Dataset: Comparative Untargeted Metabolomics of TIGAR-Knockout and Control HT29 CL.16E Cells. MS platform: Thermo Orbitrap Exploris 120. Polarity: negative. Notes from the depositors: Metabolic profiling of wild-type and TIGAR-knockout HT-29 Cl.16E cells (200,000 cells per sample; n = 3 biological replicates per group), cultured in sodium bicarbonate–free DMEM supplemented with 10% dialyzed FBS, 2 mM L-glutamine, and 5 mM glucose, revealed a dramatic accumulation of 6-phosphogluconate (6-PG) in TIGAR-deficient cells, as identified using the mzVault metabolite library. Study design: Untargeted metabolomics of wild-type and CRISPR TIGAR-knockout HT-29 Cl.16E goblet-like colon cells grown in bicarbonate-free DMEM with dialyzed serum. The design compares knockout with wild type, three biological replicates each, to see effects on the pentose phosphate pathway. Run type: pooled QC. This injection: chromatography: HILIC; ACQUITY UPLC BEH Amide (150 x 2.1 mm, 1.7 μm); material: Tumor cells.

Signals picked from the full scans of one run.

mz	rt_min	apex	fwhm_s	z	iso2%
746.7436	7.74	2.1e6	18	1	-
794.7268	7.75	9.2e5	10	-	-
830.0485	7.77	1.2e6	13	-	-
958.6723	7.77	1.6e6	16	-	-
1011.6529	7.78	1.1e6	16	-	-
402.8706	7.78	9.6e5	17	-	-
914.0232	7.78	7.6e5	13	-	-
936.0127	7.78	7.5e5	10	-	-
843.3794	7.78	8.7e5	14	-	-
779.7281	7.79	1.9e6	18	-	-
1044.6389	7.80	8.8e5	15	1	-
1001.3314	7.81	1.1e6	8	-	-
767.7432	7.81	8.7e5	11	-	-
972.6823	7.81	8.3e5	12	-	-
399.8833	7.82	7.9e6	16	-	-
465.8551	7.82	6.1e6	13	1	-
505.8478	7.82	3.7e6	15	-	-
571.8198	7.82	2.5e6	15	-	-
823.7404	7.82	2.0e6	11	-	-
718.2684	7.82	1.9e6	6	-	-
611.8125	7.82	1.7e6	11	-	-
771.2504	7.82	1.5e6	11	-	-
804.2364	7.82	1.4e6	10	1	-
995.6761	7.82	1.2e6	11	-	-
1037.1549	7.82	1.0e6	5	2	-
910.1999	7.82	9.7e5	4	-	-
929.7040	7.82	9.4e5	11	-	-
677.7836	7.82	9.4e5	12	-	-
717.7773	7.82	8.7e5	6	-	-
889.7131	7.82	8.2e5	7	-	-
560.8179	7.82	8.1e5	10	-	-
453.8494	7.83	2.0e6	13	-	-
698.2716	7.83	1.2e6	9	-	-
580.8120	7.83	1.1e6	11	-	-
1035.6685	7.83	7.7e5	11	-	-
654.7895	7.83	7.6e5	10	-	-
440.8599	7.83	2.8e7	17	1	-
802.7358	7.83	2.7e6	9	-	-
719.7645	7.83	2.4e6	11	-	-
683.4389	7.83	1.8e6	10	-	-
641.7776	7.83	8.1e5	16	-	-
665.7782	7.84	1.1e7	12	-	-
632.7923	7.84	9.9e6	13	-	-
559.8140	7.84	6.2e6	13	-	-
897.7026	7.84	4.5e6	12	-	-
401.8704	7.84	3.1e6	17	-	-
613.7995	7.84	2.8e6	14	-	-
931.6922	7.84	2.3e6	13	1	-
732.0911	7.84	2.1e6	9	-	-
826.7323	7.84	1.4e6	14	-	-
507.8348	7.84	1.3e6	15	-	-
845.2226	7.84	1.3e6	11	2	-
900.6906	7.84	9.9e5	14	-	-
613.2977	7.84	1.4e6	13	-	-
739.7583	7.84	1.1e6	10	-	-
574.8193	7.84	9.7e5	14	-	-
951.1867	7.84	8.8e5	9	2	-
858.7172	7.84	8.6e5	11	1	92
696.7699	7.85	9.9e5	10	-	-
824.2328	7.85	8.9e5	11	-	-
754.4155	7.85	7.9e5	5	-	-
751.2543	7.85	1.7e6	11	-	-
666.7824	7.85	1.6e6	10	-	-
944.0195	7.85	1.5e6	8	-	-
560.3156	7.85	9.4e5	12	-	-
783.7478	7.85	8.1e5	5	-	-
1036.6526	7.86	8.4e6	12	-	-
652.7886	7.86	7.0e6	15	1	-
758.7525	7.86	6.1e6	15	1	-
791.7384	7.86	5.9e6	12	1	-
864.7164	7.86	5.0e6	14	1	17
844.7204	7.86	5.0e6	12	-	-
908.7038	7.86	4.0e6	11	-	-
950.6843	7.86	3.7e6	9	1	-
1014.6688	7.86	2.9e6	12	-	-
1003.6670	7.86	2.8e6	9	1	-
767.4124	7.86	2.1e6	9	-	-
739.2582	7.86	1.7e6	11	-	-
895.3669	7.86	1.7e6	9	1	-
402.8851	7.86	1.6e6	15	-	-
898.2039	7.86	1.0e6	10	2	-
614.8022	7.86	9.9e5	15	-	-
699.7723	7.86	9.0e5	9	1	-
825.0592	7.86	8.3e5	7	-	-
694.7594	7.86	8.1e5	17	-	-
400.8672	7.87	5.9e7	17	-	-
612.7960	7.87	2.8e7	14	-	-
824.7242	7.87	2.5e7	13	1	-
506.8317	7.87	1.9e7	17	-	-
718.7602	7.87	1.8e7	13	-	-
546.8243	7.87	1.7e7	16	1	4
930.6884	7.87	1.7e7	12	-	-
771.7423	7.87	6.8e6	11	1	-
970.6808	7.87	6.5e6	13	1	-
480.8524	7.87	4.4e6	14	-	-
983.6705	7.87	3.5e6	11	1	-
754.0816	7.87	2.5e6	8	-	-
860.0457	7.87	2.5e6	9	1	-
633.2940	7.87	1.8e6	10	2	-
401.3689	7.87	1.7e6	14	-	-
692.7812	7.87	1.5e6	14	-	-
772.2442	7.87	1.4e6	11	2	-
979.3413	7.87	1.2e6	8	-	-
442.8645	7.87	9.1e5	14	-	-
752.7532	7.87	8.0e5	10	-	-
873.7098	7.87	7.8e5	9	-	-
685.7743	7.87	9.1e6	12	1	-
738.7564	7.87	8.1e6	12	-	-
877.7062	7.87	4.5e6	10	1	-
789.4030	7.87	2.2e6	10	-	-
873.3770	7.87	1.8e6	9	-	-
666.2798	7.87	1.8e6	12	1	-
878.2081	7.87	1.1e6	7	2	-
896.0359	7.87	8.2e5	7	-	-
860.3807	7.87	7.9e5	9	-	-
803.0678	7.87	7.8e5	10	-	-
579.8102	7.88	3.8e6	13	-	-
719.2624	7.88	1.7e6	12	1	-
646.7868	7.88	1.3e6	13	-	-
825.2267	7.88	1.2e6	11	-	-
838.0552	7.88	2.1e6	9	-	-
526.8282	7.88	1.6e6	12	-	-
966.0099	7.88	1.3e6	9	-	-
508.8476	7.88	1.0e6	14	-	-
760.7508	7.88	8.8e5	13	-	-
686.2761	7.89	1.7e6	12	1	-
468.8549	7.89	1.7e6	14	-	-
792.2405	7.89	1.2e6	12	1	-
931.1912	7.89	1.1e6	9	1	-
984.1727	7.89	9.3e5	10	-	-
789.7369	7.89	8.8e5	10	-	-
1038.6611	7.89	7.7e5	13	-	-
799.7251	7.89	1.9e6	18	-	-
852.7082	7.89	1.6e6	17	-	-
808.0587	7.89	8.1e5	15	-	-
832.7102	7.90	1.5e6	17	-	-
938.6739	7.90	1.2e6	3	1	-
865.3704	7.90	1.1e6	14	-	-
991.6563	7.90	9.9e5	16	-	-
